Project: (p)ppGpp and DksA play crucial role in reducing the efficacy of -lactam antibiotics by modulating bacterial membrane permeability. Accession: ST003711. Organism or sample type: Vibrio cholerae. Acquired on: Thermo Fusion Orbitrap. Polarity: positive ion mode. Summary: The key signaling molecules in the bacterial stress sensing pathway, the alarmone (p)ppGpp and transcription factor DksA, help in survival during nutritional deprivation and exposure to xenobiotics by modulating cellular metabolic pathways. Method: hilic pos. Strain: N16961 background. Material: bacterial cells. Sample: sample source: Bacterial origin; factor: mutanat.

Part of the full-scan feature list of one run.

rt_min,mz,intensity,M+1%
3.80,281.2589,9.3e3,-
3.80,414.9947,7.1e3,-
3.80,247.9712,6.4e3,-
3.80,627.1871,6.1e3,-
3.80,529.7250,5.5e3,-
3.80,202.0126,5.3e3,-
3.80,241.9477,5.2e3,-
3.80,159.1128,5.1e3,-
3.80,306.2721,5.1e3,-
3.80,473.7636,4.7e3,-
3.83,325.0881,2.8e4,-
3.83,157.1223,1.7e4,-
3.83,337.8778,1.2e4,-
3.83,229.9666,1.2e4,-
3.83,472.9533,9.0e3,-
3.83,181.0469,8.2e3,-
3.83,257.9427,8.2e3,-
3.83,635.6056,7.5e3,-
3.83,487.7404,6.7e3,-
3.83,566.0442,6.7e3,-
3.83,474.9507,6.6e3,-
3.83,379.8625,5.1e3,-
3.83,359.8597,5.1e3,-
3.83,550.6288,5.0e3,-
3.83,98.0602,4.8e3,-
3.83,532.4393,4.6e3,-
3.86,183.0625,4.4e4,-
3.86,153.0538,4.1e4,-
3.86,210.1098,3.3e4,-
3.86,413.8076,2.5e4,-
3.86,411.8104,2.4e4,-
3.86,155.0676,2.3e4,-
3.86,397.8336,1.9e4,-
3.86,184.0465,1.6e4,-
3.86,182.0785,1.4e4,-
3.86,490.9245,1.1e4,-
3.86,550.0701,1.1e4,-
3.86,637.6028,8.6e3,-
3.86,399.8310,8.5e3,-
3.86,339.8751,8.5e3,-
3.86,167.0676,7.2e3,-
3.86,543.7017,7.1e3,-
3.86,565.6678,7.0e3,-
3.86,375.8338,4.8e3,-
3.88,168.0516,3.5e4,-
3.88,248.0181,1.9e4,-
3.88,268.1041,1.8e4,-
3.88,210.0622,1.7e4,-
3.88,415.8050,1.2e4,-
3.88,153.0407,1.1e4,-
3.88,306.1171,9.4e3,-
3.88,453.1678,9.2e3,-
3.88,695.5613,7.0e3,-
3.88,263.9452,6.0e3,-
3.88,364.8968,5.3e3,-
3.88,638.7899,5.0e3,-
3.88,433.2418,4.8e3,-
3.88,293.1960,4.7e3,-
3.88,469.7689,4.6e3,-
3.91,231.1340,3.2e4,-
3.91,211.9945,2.5e4,-
3.91,191.0096,2.3e4,-
3.91,289.1871,1.7e4,-
3.91,279.8943,1.2e4,-
3.91,287.1113,1.1e4,-
3.91,294.2906,9.6e3,-
3.91,203.1390,9.5e3,-
3.91,205.9617,9.1e3,-
3.91,156.0516,8.7e3,-
3.91,334.1120,8.5e3,-
3.91,353.8268,7.7e3,-
3.91,253.1160,7.5e3,-
3.91,381.2174,7.4e3,-
3.91,337.8529,7.0e3,-
3.91,243.1829,6.6e3,-
3.91,140.0567,6.4e3,-
3.91,489.7377,5.0e3,-
3.94,123.0792,3.1e4,-
3.94,154.0836,1.6e4,-
3.94,545.6988,1.0e4,-
3.94,124.0870,5.8e3,-
3.94,355.8242,5.8e3,-
3.94,440.8267,5.4e3,-
3.94,221.0184,5.3e3,-
3.94,262.1801,4.7e3,-
3.94,198.0622,4.5e3,-
3.97,410.2053,2.9e4,18
3.97,367.2381,2.7e4,-
3.97,394.2315,1.6e4,-
3.97,180.1496,1.4e4,-
3.97,430.3025,1.3e4,-
3.97,306.0599,1.1e4,-
3.97,398.1433,8.3e3,-
3.97,359.9835,7.1e3,-
3.97,839.2892,4.8e3,-
4.00,372.2494,5.0e4,19
4.00,144.0768,9.1e3,-
4.00,200.0231,5.2e3,-
4.03,189.8900,5.9e3,-
4.03,834.6490,4.8e3,-
4.03,269.2112,4.8e3,-
4.03,112.0758,4.5e3,-
4.06,206.0668,1.1e4,-
4.06,778.8136,8.3e3,-
4.06,427.3783,7.0e3,-
4.06,927.3164,5.7e3,-
4.06,221.1384,5.6e3,-
4.06,144.1383,5.2e3,-
4.06,218.1540,5.0e3,-
4.06,215.8446,5.0e3,-
4.06,322.1802,4.9e3,-
4.06,133.0860,4.7e3,-
4.09,250.2013,4.6e4,-
4.09,262.7580,4.4e4,-
4.09,254.9668,1.9e4,-
4.09,287.7798,1.6e4,-
4.09,502.2437,8.0e3,-
4.09,910.3812,7.4e3,-
4.09,818.6749,5.8e3,-
4.09,802.7764,5.3e3,-
4.09,394.3469,5.3e3,-
4.09,257.2476,5.1e3,-
4.09,926.3552,5.1e3,-
4.09,312.9255,5.0e3,-
4.09,405.6946,4.4e3,-
4.12,121.0860,4.4e4,-
4.12,681.4837,1.6e4,-
4.12,252.1887,1.3e4,-
4.12,271.8059,8.5e3,-
4.12,883.4604,8.3e3,-
4.12,283.1056,7.9e3,-
4.12,245.1496,7.8e3,-
4.12,868.5225,7.6e3,-
4.12,892.4099,6.9e3,-
4.12,273.8032,6.8e3,-
4.12,115.0754,6.5e3,-
4.12,260.1428,6.3e3,-
4.12,224.1758,5.7e3,-
4.12,104.9924,5.6e3,-
4.12,184.0371,5.0e3,-
4.12,205.0860,4.6e3,-
4.15,121.0397,3.7e4,-
4.15,308.2432,3.3e4,-
4.15,663.4537,1.6e4,-
4.15,228.2322,1.5e4,-
4.15,363.7098,1.4e4,-
4.15,534.2911,1.1e4,-
4.15,328.8994,9.8e3,-
4.15,354.2258,8.0e3,-
4.15,292.2200,7.9e3,-
4.15,556.2753,7.4e3,-
4.15,238.9929,7.3e3,-
4.15,118.1227,6.2e3,-
4.15,611.1850,6.1e3,-
4.15,289.2375,5.7e3,-
4.15,948.2458,5.2e3,-
4.15,170.1288,5.2e3,-
4.15,931.3107,4.5e3,-
4.18,140.0473,1.6e4,-
4.18,289.1412,1.2e4,-
4.18,361.1395,9.1e3,-
4.18,436.2543,8.6e3,-
4.18,97.0397,7.4e3,-
4.18,402.8320,7.3e3,-
4.18,404.8296,7.1e3,-
4.18,829.6220,6.5e3,-
4.18,890.4127,6.3e3,-
4.18,578.3172,6.2e3,-
4.18,266.7531,6.1e3,-
4.18,187.1264,6.0e3,-
4.18,823.7054,5.8e3,-
4.18,913.3394,5.1e3,-
4.18,330.8969,5.0e3,-
4.18,612.1820,5.0e3,-
4.21,336.6907,4.4e4,-
4.21,259.1653,3.5e4,-
4.21,297.1212,2.8e4,-
4.21,235.1539,2.2e4,-
4.21,317.2185,1.2e4,-
4.21,414.6180,1.2e4,-
4.21,347.7358,1.1e4,-
4.21,248.7813,1.1e4,-
4.21,345.7385,1.1e4,-
4.21,848.5542,9.1e3,-
4.21,929.3132,7.1e3,-
4.21,474.5740,7.0e3,-
4.21,172.0945,6.6e3,-
4.21,148.0969,6.3e3,-
4.21,513.5723,6.0e3,-
4.21,439.6398,6.0e3,-
4.21,268.8314,5.5e3,-
4.21,852.5487,5.1e3,-
4.21,372.6585,4.9e3,-
4.24,322.2952,2.7e4,-
4.24,289.7772,1.4e4,-
4.24,83.0605,1.3e4,-
4.24,904.3896,7.1e3,-
4.24,172.8514,7.0e3,-
4.24,309.2466,6.6e3,-
4.24,905.4261,6.4e3,-
4.24,871.4807,6.4e3,-
4.24,894.4072,6.3e3,-
4.24,357.2403,5.8e3,-
4.24,764.3488,5.3e3,-
4.24,185.1285,4.6e3,-
4.24,797.7459,4.6e3,-
4.24,90.0551,4.6e3,-
4.27,246.7840,2.4e4,-
4.27,843.5987,1.7e4,-
4.27,801.7400,1.4e4,-
4.27,282.0487,1.3e4,-
4.27,782.8077,1.1e4,-
4.27,391.2844,1.1e4,-
4.27,188.0684,1.0e4,-
4.27,887.4550,1.0e4,-
4.27,885.4578,9.7e3,-
4.27,309.2274,9.6e3,-
4.27,758.2218,9.3e3,-
4.27,889.4518,8.7e3,-
4.27,211.1805,8.4e3,-
4.27,906.3869,8.1e3,-
4.27,850.5512,7.2e3,-
4.27,435.6451,7.0e3,-
4.27,170.0964,6.9e3,-
4.27,899.4342,6.7e3,-
4.27,860.5340,6.3e3,-
4.27,223.0826,6.0e3,-
4.27,298.7258,5.8e3,-
4.27,806.6954,5.7e3,-
4.27,273.1672,5.5e3,-
4.27,253.2274,5.3e3,-
4.27,855.5787,5.3e3,-
4.27,550.6287,4.6e3,-
4.30,244.0928,3.2e4,-
4.30,188.1281,8.0e3,-
4.30,293.1748,6.5e3,-
4.30,827.6247,6.4e3,-
4.30,922.3607,6.0e3,-
4.30,867.4862,5.9e3,-
4.30,925.3197,4.5e3,-
4.33,350.3266,2.0e4,-
4.33,610.1843,1.1e4,-
4.33,365.7073,6.7e3,-
4.33,256.2635,6.6e3,-
4.33,199.2057,6.5e3,-
4.33,524.3069,4.7e3,-
4.36,775.8552,2.1e4,-
4.36,773.8583,2.0e4,-
4.36,754.9259,1.7e4,-
4.36,758.9200,9.1e3,-
4.36,109.0761,8.5e3,-
4.36,337.3143,8.5e3,-
4.36,759.8812,7.5e3,-
4.36,784.8051,7.0e3,-
4.36,682.4871,5.2e3,-
4.36,865.5645,4.9e3,-
4.39,202.1438,2.0e4,-
4.39,371.3157,1.9e4,-
4.39,263.1390,1.3e4,-
4.39,684.2031,1.1e4,-
4.39,813.7198,8.9e3,-
4.39,869.4836,7.5e3,-
4.39,924.3582,7.0e3,-
4.39,771.8611,6.8e3,-
4.39,825.6275,6.5e3,-
4.39,950.2426,5.9e3,-
4.39,338.3418,5.6e3,-
4.39,844.6349,5.6e3,-
4.39,479.6272,5.4e3,-
4.39,522.5974,5.3e3,-
4.39,224.7931,5.2e3,-
4.39,761.8784,5.1e3,-
4.39,870.5193,5.0e3,-
4.42,318.7196,2.3e4,-
4.42,116.8910,1.7e4,-
4.42,82.0527,1.2e4,-
4.42,282.2217,8.6e3,-
4.42,283.2245,8.3e3,-
4.42,423.6658,7.8e3,-
4.42,323.2987,7.2e3,-
4.42,362.9740,6.1e3,-
4.42,571.5309,5.8e3,-
4.42,116.0165,5.2e3,-
4.42,345.0208,4.6e3,-
4.45,334.6934,3.2e4,-
4.45,136.1122,2.6e4,-
4.45,410.6233,2.5e4,-
4.45,361.7124,1.3e4,-
4.45,354.2851,1.2e4,-
4.45,421.6684,9.6e3,-
4.45,495.6009,8.8e3,-
4.45,241.2037,8.7e3,-
4.45,490.5480,6.3e3,-
4.45,282.2793,5.3e3,-
4.45,98.9754,4.9e3,-
4.48,372.2494,3.8e4,21
4.48,338.6880,3.1e4,-
4.48,402.2124,2.6e4,-
4.48,322.7140,2.3e4,-
4.48,139.9147,2.1e4,-
4.48,410.2053,1.7e4,-
4.48,430.3025,1.3e4,-
4.48,911.3425,6.4e3,-
4.48,125.1074,4.7e3,-
4.48,98.0602,4.7e3,-
4.51,320.7167,3.5e4,-
4.51,231.1340,3.2e4,-
4.51,269.0898,2.9e4,-
4.51,294.2905,2.0e4,-
4.51,486.3370,9.2e3,-
4.51,482.5587,8.3e3,-
4.51,253.1159,7.6e3,-
4.51,389.0950,5.8e3,-
4.51,139.0697,4.9e3,-
4.51,491.2683,4.4e3,-
4.53,680.4802,3.1e4,-
4.53,289.1872,2.2e4,-
4.53,454.6052,1.4e4,-
4.53,219.1340,1.2e4,-
4.53,676.4030,8.8e3,-
4.53,226.0241,6.9e3,-
4.53,419.6711,6.5e3,-
4.53,118.0652,6.0e3,-
4.53,149.0597,4.9e3,-
4.53,382.6700,4.7e3,-
4.56,414.2155,3.7e4,-
4.56,434.3128,3.1e4,-
4.56,473.2649,2.2e4,-
4.56,738.5284,1.6e4,-
4.56,213.8472,1.4e4,-
4.56,764.5435,8.3e3,-
4.56,332.3313,7.4e3,-
4.56,230.1581,7.0e3,-
4.56,373.8893,6.3e3,-
4.56,427.3783,5.8e3,-
4.59,180.1019,2.6e4,-
4.59,247.2169,2.3e4,-
4.59,241.9980,1.9e4,-
4.59,353.8267,1.7e4,-
4.59,536.1655,1.6e4,-
4.59,283.1055,1.2e4,-
4.59,245.1496,1.1e4,-
4.59,205.9617,1.0e4,-
4.59,413.7828,8.2e3,-
4.59,178.0355,7.6e3,-
4.59,124.0870,5.3e3,-
4.62,297.0582,2.2e4,-
4.62,305.2687,1.9e4,-
4.62,279.8943,1.6e4,-
4.62,355.8243,1.5e4,-
4.62,337.8529,1.4e4,-
4.62,430.2437,1.1e4,-
4.62,116.0529,1.1e4,-
4.62,339.8502,1.0e4,-
4.62,427.7593,8.9e3,-
4.62,429.7567,8.7e3,-
4.62,450.6108,8.1e3,-
4.62,411.7855,7.7e3,-
4.62,696.3718,7.2e3,-
4.62,356.1202,7.1e3,-
4.62,281.8916,6.8e3,-
4.62,431.7543,5.5e3,-
4.62,493.6039,5.5e3,-
4.62,351.3299,4.6e3,-
4.65,488.5506,1.1e4,-
4.65,456.6025,9.0e3,-
4.65,103.0543,8.8e3,-
4.65,507.3155,8.6e3,-
4.65,306.2428,7.2e3,-
4.65,690.3796,6.8e3,-
4.65,349.7332,6.3e3,-
4.65,680.3975,6.2e3,-
4.65,564.4807,5.7e3,-
4.65,388.3421,5.5e3,-
4.65,375.8865,5.3e3,-
4.65,260.0531,5.3e3,-
4.68,468.5819,2.8e4,-
4.68,175.0900,2.3e4,-
4.68,560.4858,1.5e4,-
4.68,136.0216,1.4e4,-
4.68,542.5145,1.3e4,-
4.68,466.5847,1.3e4,-
4.68,528.5378,1.2e4,-
4.68,694.3741,1.1e4,-
4.68,558.4886,1.1e4,-
4.68,620.4415,1.1e4,-
4.68,137.1325,8.5e3,-
4.68,540.5174,8.2e3,-
4.68,600.4730,8.1e3,-
4.68,299.9567,7.7e3,-
4.68,622.4393,7.1e3,-
4.68,315.9306,7.1e3,-
4.68,284.2948,7.0e3,-
4.68,158.0634,6.9e3,-
4.68,708.3508,6.7e3,-
4.68,819.3628,5.2e3,-
4.68,586.4967,5.2e3,-
4.68,770.3042,4.5e3,-
4.71,470.5792,2.4e4,-
4.71,412.6206,2.3e4,-
